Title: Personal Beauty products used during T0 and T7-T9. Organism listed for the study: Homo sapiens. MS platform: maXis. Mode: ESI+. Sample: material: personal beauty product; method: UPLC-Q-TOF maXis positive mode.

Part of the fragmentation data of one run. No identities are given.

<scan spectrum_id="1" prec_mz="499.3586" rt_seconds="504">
<productMz>125.028 129.047 160.132 169.163 190.896 223.184 227.208 252.875 256.106 284.818 331.177 337.254 339.181 353.289 387.942 397.246 408.731 449.309 496.326 496.390 497.846 499.362</productMz>
<y>9 8 11 9 11 13 10 9 12 8 9 10 8 12 10 10 10 10 14 9 11 100</y>
</scan>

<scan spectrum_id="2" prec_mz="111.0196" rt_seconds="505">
<productMz>88.003 89.000 97.010 97.026 98.004 98.951 99.890 100.010 100.026 101.010 101.961 109.019 111.020</productMz>
<y>46 47 42 46 40 42 11 55 26 53 46 100 60</y>
</scan>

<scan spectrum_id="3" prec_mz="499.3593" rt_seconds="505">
<productMz>89.060 95.084 177.118 190.967 226.944 235.911 272.815 282.033 283.173 284.818 299.919 333.184 420.861 429.951 434.750 435.211 446.720 460.024 499.359</productMz>
<y>35 27 28 19 5 24 28 26 29 21 19 25 23 26 21 23 30 18 100</y>
</scan>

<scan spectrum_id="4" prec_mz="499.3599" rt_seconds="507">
<productMz>152.995 166.085 180.098 200.943 208.018 215.128 221.100 241.124 295.135 323.201 405.806 419.284 433.151 436.156 441.307 457.171 465.652 482.550 497.393 497.583 499.357</productMz>
<y>15 42 39 21 27 20 23 32 11 30 32 19 32 33 26 21 24 26 23 27 100</y>
</scan>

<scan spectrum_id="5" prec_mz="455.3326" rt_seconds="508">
<productMz>80.948 82.944 137.133 140.063 155.100 164.985 172.006 291.035 311.866 353.931 414.284 417.231 452.470 455.333</productMz>
<y>15 13 24 21 20 14 20 18 9 16 13 17 14 100</y>
</scan>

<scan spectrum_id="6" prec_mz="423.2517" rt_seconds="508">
<productMz>99.115 111.113 117.987 170.995 171.027 173.013 174.997 177.007 185.009 189.005 203.042 211.063 299.145 359.212 377.220 377.341 378.223 395.229 397.282 399.181 400.232 402.231</productMz>
<y>29 30 29 49 28 32 28 30 33 100 31 31 32 54 38 34 34 32 31 31 42 41</y>
</scan>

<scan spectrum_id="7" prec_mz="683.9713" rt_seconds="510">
<productMz>89.061 133.084 144.077 155.099 177.110 210.111 224.159 243.091 358.769 359.211 396.192 543.182 549.296 591.387 643.461 666.503 675.963 681.508 681.657 681.969 682.012 683.974</productMz>
<y>41 82 43 62 68 47 70 41 43 47 41 41 40 43 40 43 70 71 41 40 78 100</y>
</scan>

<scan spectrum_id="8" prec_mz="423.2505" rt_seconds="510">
<productMz>155.013 167.044 174.993 187.032 189.002 189.029 190.992 219.074 225.094 231.054 231.081 341.186 359.211 360.213 377.209 377.239 379.215 395.230 397.223 400.235 402.230 402.285</productMz>
<y>34 39 73 45 75 36 34 35 39 38 37 65 68 51 54 42 51 100 56 69 53 36</y>
</scan>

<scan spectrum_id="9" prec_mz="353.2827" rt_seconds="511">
<productMz>124.082 265.143 289.226 313.180 331.304 332.310 336.043 349.312 351.165 351.247 351.296 353.283</productMz>
<y>27 22 19 22 30 23 15 16 22 16 27 100</y>
</scan>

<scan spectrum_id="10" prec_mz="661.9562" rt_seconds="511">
<productMz>97.103 173.009 177.110 221.139 265.164 271.067 287.801 289.155 329.237 356.243 360.156 416.224 424.822 478.446 619.537 619.566 620.520 656.318 657.414 659.475 660.008 661.962</productMz>
<y>40 37 38 43 35 38 40 51 54 37 49 35 51 49 62 90 50 37 36 74 46 100</y>
</scan>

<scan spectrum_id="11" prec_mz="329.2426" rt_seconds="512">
<productMz>96.091 162.909 168.144 212.878 217.884 218.886 229.109 254.236 285.127 285.809 286.283 287.289 299.245 303.286 304.280 327.228 329.241</productMz>
<y>27 18 16 28 10 15 22 15 13 15 61 25 15 15 15 16 100</y>
</scan>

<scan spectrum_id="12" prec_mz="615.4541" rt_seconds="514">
<productMz>117.089 129.068 133.088 133.154 166.101 177.112 210.114 221.140 253.045 274.183 277.210 285.244 295.228 329.244 330.245 369.264 483.281 597.470 597.576 609.417 609.911 615.457</productMz>
<y>41 42 52 41 42 73 44 54 46 61 77 45 46 84 78 100 52 44 40 69 44 69</y>
</scan>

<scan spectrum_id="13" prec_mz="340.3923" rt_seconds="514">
<productMz>124.025 162.913 191.019 194.791 200.166 210.068 239.233 255.715 275.102 298.310 299.332 301.067 311.136 311.291 325.149 340.393</productMz>
<y>11 14 15 16 12 12 8 5 17 50 13 11 9 8 10 100</y>
</scan>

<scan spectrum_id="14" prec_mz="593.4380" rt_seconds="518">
<productMz>121.063 169.119 180.980 190.915 211.000 242.847 310.309 313.089 335.219 336.262 382.033 393.261 394.270 404.014 428.280 457.308 511.494 562.354 590.125 590.615 591.515 593.439</productMz>
<y>7 8 8 8 7 6 8 6 9 8 6 7 11 12 12 7 7 6 7 7 7 100</y>
</scan>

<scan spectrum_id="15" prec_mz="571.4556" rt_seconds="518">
<productMz>114.147 139.147 141.127 161.137 220.820 233.897 259.198 277.216 295.225 321.253 339.664 351.229 353.273 354.275 355.289 355.324 422.163 480.322 528.000 546.946 553.453 569.437</productMz>
<y>36 35 27 38 27 34 32 56 100 28 26 25 58 47 25 34 25 33 26 33 52 26</y>
</scan>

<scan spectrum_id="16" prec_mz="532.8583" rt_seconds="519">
<productMz>89.063 96.922 99.115 113.130 127.144 141.115 144.078 221.160 232.131 254.137 289.166 330.262 336.768 395.231 414.292 464.251 521.364 522.368 523.814 530.387 530.886 532.855</productMz>
<y>24 19 19 23 23 18 47 19 22 19 24 16 19 26 19 20 26 16 26 18 18 100</y>
</scan>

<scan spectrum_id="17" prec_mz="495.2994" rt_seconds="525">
<productMz>97.009 140.066 158.964 166.090 184.894 226.948 230.082 231.886 252.878 320.189 340.790 391.187 407.442 418.268 427.753 447.810 451.718 473.675 474.294 479.369 493.306 495.304</productMz>
<y>14 11 14 17 16 12 12 16 11 15 11 9 13 11 9 9 9 9 9 11 11 100</y>
</scan>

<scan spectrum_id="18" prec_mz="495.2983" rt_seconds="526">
<productMz>168.035 173.054 226.947 280.876 280.913 302.839 305.158 309.249 347.795 405.074 424.724 450.721 451.361 453.490 455.321 456.305 492.458 492.515 492.546 493.367 493.526 495.295</productMz>
<y>89 73 70 70 89 73 81 57 67 86 89 95 59 54 100 54 73 60 71 54 59 79</y>
</scan>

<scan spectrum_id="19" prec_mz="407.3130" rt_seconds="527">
<productMz>80.948 149.018 158.969 185.889 238.913 247.235 314.156 325.249 330.844 336.141 365.305 368.714 405.314 407.312</productMz>
<y>11 8 2 7 7 7 10 5 10 10 21 7 5 100</y>
</scan>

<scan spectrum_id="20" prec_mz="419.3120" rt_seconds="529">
<productMz>82.944 109.096 155.003 167.034 184.007 204.001 210.088 281.903 283.273 295.078 306.810 331.224 371.816 374.831 377.341 408.189 419.308</productMz>
<y>23 30 21 21 15 9 36 25 17 18 18 30 23 14 21 23 100</y>
</scan>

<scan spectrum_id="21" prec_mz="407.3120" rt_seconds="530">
<productMz>89.057 168.034 192.076 243.163 257.246 269.316 269.969 270.855 272.159 276.942 279.837 320.758 341.146 344.182 347.213 354.837 369.077 391.313 391.350 404.746 405.330 407.313</productMz>
<y>11 19 3 4 9 4 4 12 13 13 15 7 8 11 7 11 14 13 15 6 22 100</y>
</scan>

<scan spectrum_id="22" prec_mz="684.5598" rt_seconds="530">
<productMz>94.985 97.104 111.118 125.132 133.083 137.098 171.137 178.061 180.045 183.201 269.147 320.185 341.352 359.858 415.248 419.215 581.715 612.900 647.467 663.704 664.452 684.563</productMz>
<y>12 20 14 16 12 11 16 13 13 14 13 17 12 17 16 15 15 15 13 14 14 100</y>
</scan>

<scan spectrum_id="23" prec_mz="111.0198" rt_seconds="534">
<productMz>87.001 88.007 89.006 91.009 97.010 98.006 99.952 99.996 100.015 100.042 100.095 100.956 101.009 102.956 105.850 105.992 106.017 109.018 111.021</productMz>
<y>35 49 49 21 52 59 32 27 45 11 13 34 93 41 26 53 49 100 43</y>
</scan>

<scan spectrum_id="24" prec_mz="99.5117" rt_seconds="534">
<productMz>88.005 90.507 99.511</productMz>
<y>43 100 92</y>
</scan>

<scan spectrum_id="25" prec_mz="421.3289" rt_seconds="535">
<productMz>89.060 151.098 173.007 173.159 177.010 185.017 186.062 190.901 255.229 290.859 295.198 296.196 332.083 333.810 341.198 377.307 384.290 404.375 408.334 419.313 419.407 421.329</productMz>
<y>8 6 9 9 9 10 7 9 5 7 11 6 7 8 6 9 6 8 6 10 7 100</y>
</scan>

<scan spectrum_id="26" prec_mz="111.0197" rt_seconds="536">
<productMz>80.103 88.004 92.082 97.011 97.876 97.951 98.008 99.893 100.013 100.034 101.006 106.013 107.015 109.020 111.017</productMz>
<y>10 49 16 36 11 31 41 11 100 12 26 54 34 94 37</y>
</scan>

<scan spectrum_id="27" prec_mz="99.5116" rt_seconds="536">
<productMz>98.006 99.513</productMz>
<y>33 100</y>
</scan>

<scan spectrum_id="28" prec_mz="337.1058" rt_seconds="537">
<productMz>97.101 109.098 112.019 140.068 140.118 152.995 173.009 185.981 191.182 198.183 198.998 221.888 257.106 263.270 273.111 276.882 295.160 298.311 301.109 311.126 316.161 337.105</productMz>
<y>15 35 28 19 7 23 29 27 37 21 19 20 9 27 22 26 8 16 29 26 32 100</y>
</scan>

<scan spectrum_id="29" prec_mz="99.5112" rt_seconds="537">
<productMz>97.007 98.006 99.511</productMz>
<y>94 100 24</y>
</scan>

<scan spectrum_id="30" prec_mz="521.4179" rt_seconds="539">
<productMz>125.134 162.903 184.887 190.904 191.897 283.832 315.182 321.244 322.833 341.069 352.934 353.277 393.348 408.811 436.684 437.765 479.381 504.156 505.290 518.342 519.383 521.416</productMz>
<y>10 8 14 22 8 17 10 20 12 14 10 9 10 10 8 10 12 9 9 11 9 100</y>
</scan>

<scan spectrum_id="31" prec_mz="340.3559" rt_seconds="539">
<productMz>137.131 156.980 170.991 171.993 188.069 191.776 231.123 239.233 278.091 304.311 312.147 313.127 316.142 319.833 328.963 338.343 340.355</productMz>
<y>100 18 64 66 29 15 76 48 38 45 93 44 44 14 23 41 78</y>
</scan>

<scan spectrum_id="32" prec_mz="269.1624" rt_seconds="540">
<productMz>140.066 157.012 158.992 160.955 160.985 164.996 169.029 173.025 175.005 177.004 187.021 202.984 204.973 229.019 229.106 233.050 241.004 244.001 252.875</productMz>
<y>53 33 47 42 36 27 42 46 47 58 37 100 35 56 18 36 53 11 25</y>
</scan>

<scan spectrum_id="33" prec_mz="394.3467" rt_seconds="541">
<productMz>90.976 117.972 145.043 158.959 158.991 162.906 179.180 188.910 195.019 226.948 308.243 322.253 322.284 323.263 346.798 349.187 364.443 369.195 372.204 377.369 378.327 394.347</productMz>
<y>15 14 17 14 22 15 16 16 15 16 17 16 19 26 14 19 17 23 16 16 14 100</y>
</scan>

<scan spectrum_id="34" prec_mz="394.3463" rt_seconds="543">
<productMz>127.146 168.044 189.008 201.191 221.228 253.134 264.086 288.950 295.147 295.304 322.247 324.257 338.168 386.327 394.349</productMz>
<y>12 10 14 12 5 3 9 11 12 14 9 6 10 7 100</y>
</scan>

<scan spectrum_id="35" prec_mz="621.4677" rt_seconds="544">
<productMz>120.052 153.111 158.959 212.211 225.038 242.850 245.083 286.916 298.352 312.829 327.228 337.689 349.350 379.043 421.326 452.739 496.034 582.608 597.209 603.502 619.445 621.471</productMz>
<y>22 20 17 20 20 18 17 21 33 20 23 20 20 26 40 20 17 17 22 17 23 100</y>
</scan>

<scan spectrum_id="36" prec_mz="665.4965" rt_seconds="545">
<productMz>168.035 190.896 228.998 233.183 267.151 284.265 297.114 311.298 327.081 367.707 409.255 410.269 441.309 496.255 508.339 551.327 607.383 628.502 647.270 661.939 663.467 665.497</productMz>
<y>4 5 5 5 6 4 5 4 4 5 8 4 6 5 4 6 4 5 4 5 11 100</y>
</scan>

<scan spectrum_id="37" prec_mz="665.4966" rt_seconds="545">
<productMz>168.043 190.907 284.825 290.032 383.141 389.283 409.257 409.263 410.251 430.929 438.232 441.317 455.346 466.876 582.675 583.625 604.611 627.507 663.387 663.423 663.461 665.497</productMz>
<y>8 7 6 6 6 6 9 10 5 5 5 7 5 6 7 5 5 6 7 7 7 100</y>
</scan>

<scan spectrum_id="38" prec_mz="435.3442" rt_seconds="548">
<productMz>127.110 184.879 191.041 233.034 266.073 279.874 307.186 309.200 320.861 348.782 350.804 366.245 388.863 396.418 419.333 433.264 433.330 435.347</productMz>
<y>9 10 14 13 7 10 14 8 8 12 9 12 11 8 9 8 20 100</y>
</scan>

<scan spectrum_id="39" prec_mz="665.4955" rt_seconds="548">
<productMz>113.094 121.013 139.117 158.961 193.144 208.145 251.044 259.214 284.820 328.081 330.252 369.259 383.135 394.292 409.276 495.259 496.274 496.835 551.339 607.387 663.449 665.495</productMz>
<y>9 8 10 8 9 8 9 9 9 9 8 8 8 7 12 14 8 8 7 11 10 100</y>
</scan>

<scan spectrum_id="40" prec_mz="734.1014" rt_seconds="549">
<productMz>97.101 101.094 113.130 114.137 184.901 206.133 233.173 250.213 291.224 311.330 312.264 337.105 369.372 370.382 440.252 654.268 665.488 689.846 694.942 725.585 732.482 734.091</productMz>
<y>55 46 72 48 47 48 48 49 49 100 69 71 88 77 51 54 54 51 60 52 68 54</y>
</scan>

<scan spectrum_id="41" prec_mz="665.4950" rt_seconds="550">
<productMz>158.969 168.041 189.019 190.900 244.983 269.868 283.183 286.828 327.079 372.772 383.139 409.255 421.376 439.199 473.454 495.264 510.452 608.396 649.538 663.447 663.501 665.492</productMz>
<y>14 14 16 13 13 14 15 22 25 14 17 15 17 19 15 19 13 16 15 22 14 100</y>
</scan>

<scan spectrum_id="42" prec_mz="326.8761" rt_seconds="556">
<productMz>90.977 92.977 115.953 117.955 158.965 173.103 187.029 190.907 215.884 232.874 239.873 245.877 261.898 262.895 263.893 264.907 268.303 279.907 282.952 291.194 303.033 325.289</productMz>
<y>25 35 24 33 100 34 36 42 33 23 28 28 39 31 26 42 22 79 38 33 24 36</y>
</scan>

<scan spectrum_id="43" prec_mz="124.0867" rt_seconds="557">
<productMz>123.089 123.964 124.038 124.087</productMz>
<y>4 5 12 100</y>
</scan>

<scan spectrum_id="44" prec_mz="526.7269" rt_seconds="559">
<productMz>129.054 162.913 177.115 182.890 184.893 190.900 190.923 192.901 253.150 284.813 285.100 288.869 325.805 335.919 381.333 382.320 387.077 462.783 507.554 523.479 523.603 524.621</productMz>
<y>39 40 63 35 41 100 47 34 35 43 43 61 37 39 31 51 34 48 30 39 30 30</y>
</scan>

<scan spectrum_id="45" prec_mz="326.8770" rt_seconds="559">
<productMz>85.102 90.979 115.962 158.960 192.876 194.874 204.851 209.084 215.894 217.885 222.860 233.896 235.890 244.927 251.905 261.894 261.987 263.891 279.901 280.896 281.860 325.265</productMz>
<y>51 35 46 71 32 22 22 43 24 28 22 42 28 33 29 100 40 65 35 27 32 31</y>
</scan>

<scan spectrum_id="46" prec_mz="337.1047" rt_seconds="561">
<productMz>123.039 152.138 152.880 156.141 158.964 165.087 186.947 190.901 232.019 233.897 249.981 279.123 290.831 291.955 319.808 321.303 334.172 335.180</productMz>
<y>10 62 64 39 15 36 42 100 11 37 36 62 56 49 45 27 13 47</y>
</scan>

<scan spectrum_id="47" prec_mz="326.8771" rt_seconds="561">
<productMz>90.977 128.962 158.961 162.908 181.947 192.876 194.874 227.055 233.891 234.907 238.882 245.873 256.880 259.884 261.898 263.890 264.891 265.092 281.901 285.291 286.905 325.274</productMz>
<y>47 55 47 31 34 100 54 34 34 44 68 38 32 38 77 54 34 42 31 37 35 40</y>
</scan>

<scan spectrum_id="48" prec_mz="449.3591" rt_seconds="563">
<productMz>80.946 133.000 133.997 149.028 184.890 190.915 216.949 240.905 284.811 285.829 310.964 311.133 318.860 332.169 337.097 346.791 402.804 405.831 406.355 447.297 447.348 449.359</productMz>
<y>16 11 14 12 13 17 13 10 10 7 17 12 7 11 13 14 10 5 12 12 19 100</y>
</scan>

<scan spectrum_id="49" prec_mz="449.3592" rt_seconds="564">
<productMz>107.967 140.066 158.959 173.080 184.891 240.883 242.850 244.849 246.170 266.216 281.816 282.815 296.798 337.192 357.963 401.732 419.264 437.062 446.136 447.229 447.351 449.360</productMz>
<y>5 7 10 9 7 7 4 4 3 6 7 9 7 9 8 7 5 9 6 7 9 100</y>
</scan>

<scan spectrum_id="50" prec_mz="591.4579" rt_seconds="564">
<productMz>93.067 121.100 185.889 235.914 258.888 269.094 315.129 333.900 350.908 352.889 358.803 371.165 375.197 421.787 424.728 459.282 498.280 500.359 502.857 588.423 589.479 591.465</productMz>
<y>18 17 20 21 45 23 26 19 31 19 19 19 22 25 23 20 22 24 18 19 23 100</y>
</scan>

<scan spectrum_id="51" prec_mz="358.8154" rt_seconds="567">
<productMz>80.943 134.057 157.079 184.884 186.904 190.904 206.885 209.904 242.843 283.146 323.180 327.962 337.123 357.144 357.193 357.231 357.283</productMz>
<y>38 41 46 41 50 100 28 31 43 10 33 50 54 45 38 35 37</y>
</scan>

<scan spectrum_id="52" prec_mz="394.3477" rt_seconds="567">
<productMz>90.975 113.130 158.961 192.904 226.958 228.878 239.135 250.075 252.312 253.163 282.214 282.892 322.249 324.263 325.142 335.118 336.853 351.248 367.201 371.177 392.330 394.348</productMz>
<y>3 3 4 3 7 3 3 3 3 3 2 3 10 3 3 2 3 3 3 3 3 100</y>
</scan>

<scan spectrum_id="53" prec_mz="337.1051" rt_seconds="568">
<productMz>140.000 140.064 162.903 204.791 253.137 260.859 272.865 301.133 319.286 337.106</productMz>
<y>48 43 40 5 30 42 16 30 47 100</y>
</scan>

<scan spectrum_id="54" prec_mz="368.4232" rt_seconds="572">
<productMz>90.973 132.986 160.915 184.890 184.917 185.948 203.051 223.121 252.871 279.113 282.317 282.818 309.144 310.316 312.368 321.164 322.151 324.805 326.132 366.305 368.424</productMz>
<y>5 11 5 10 6 14 8 11 8 10 10 6 13 11 6 9 8 8 8 10 100</y>
</scan>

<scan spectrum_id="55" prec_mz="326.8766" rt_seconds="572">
<productMz>90.977 113.134 177.854 188.044 190.901 192.873 213.856 220.885 228.892 233.867 233.902 235.935 235.957 239.977 243.889 258.888 261.895 262.705 268.260 279.905 282.822 284.902</productMz>
<y>100 33 58 34 37 57 44 41 36 40 59 39 41 32 62 51 84 32 42 48 34 33</y>
</scan>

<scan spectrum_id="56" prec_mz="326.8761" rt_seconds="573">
<productMz>82.942 90.976 116.080 116.972 158.967 190.905 192.870 200.861 205.871 230.873 231.864 232.864 232.907 233.893 251.898 261.893 262.898 263.887 279.906 281.900 285.282 325.203</productMz>
<y>15 100 22 15 17 19 16 16 16 16 20 15 15 24 22 31 20 20 20 19 16 16</y>
</scan>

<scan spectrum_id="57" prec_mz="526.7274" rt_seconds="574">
<productMz>162.900 167.083 184.884 190.901 191.902 208.911 226.952 232.904 233.022 267.229 285.184 298.822 306.900 317.997 320.840 358.016 381.341 410.773 447.712 455.694 496.972 525.221</productMz>
<y>26 49 33 100 26 45 32 53 26 35 29 36 41 43 35 40 36 43 33 33 30 51</y>
</scan>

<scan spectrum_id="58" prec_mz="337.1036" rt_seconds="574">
<productMz>151.093 190.898 200.859 225.115 226.223 254.252 269.865 316.885 317.193 319.776 335.231 337.104</productMz>
<y>26 19 16 37 24 27 25 30 7 15 18 100</y>
</scan>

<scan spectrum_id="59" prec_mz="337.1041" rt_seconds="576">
<productMz>98.969 133.080 182.924 184.882 190.898 218.939 226.956 255.111 263.166 269.143 272.129 293.107 295.922 297.151 316.040 316.135 319.673 319.890 335.183 337.103</productMz>
<y>39 41 36 31 42 30 17 40 31 29 20 24 34 31 15 42 35 9 37 100</y>
</scan>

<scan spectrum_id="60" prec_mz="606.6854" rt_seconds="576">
<productMz>158.964 208.871 211.048 216.917 226.947 252.871 265.257 331.148 352.896 390.872 391.812 420.258 433.773 441.024 442.779 446.817 469.391 562.458 585.182 604.850 605.085 606.688</productMz>
<y>11 11 10 10 10 11 12 11 13 13 11 14 12 14 14 14 10 12 10 11 14 100</y>
</scan>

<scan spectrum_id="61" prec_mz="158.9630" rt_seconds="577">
<productMz>90.976 98.969</productMz>
<y>100 12</y>
</scan>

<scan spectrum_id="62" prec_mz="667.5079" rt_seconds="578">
<productMz>81.072 95.084 117.097 133.085 168.038 202.903 263.092 284.818 295.088 352.799 369.248 383.849 385.303 453.718 475.376 567.367 609.455 664.419 664.520 665.586 665.626 667.516</productMz>
<y>45 38 36 36 46 39 49 48 38 44 39 38 36 43 39 56 39 35 48 40 36 100</y>
</scan>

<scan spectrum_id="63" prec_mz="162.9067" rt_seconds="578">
<productMz>116.950 116.972 116.998 117.983 123.092 143.015 162.907</productMz>
<y>100 75 97 99 61 93 81</y>
</scan>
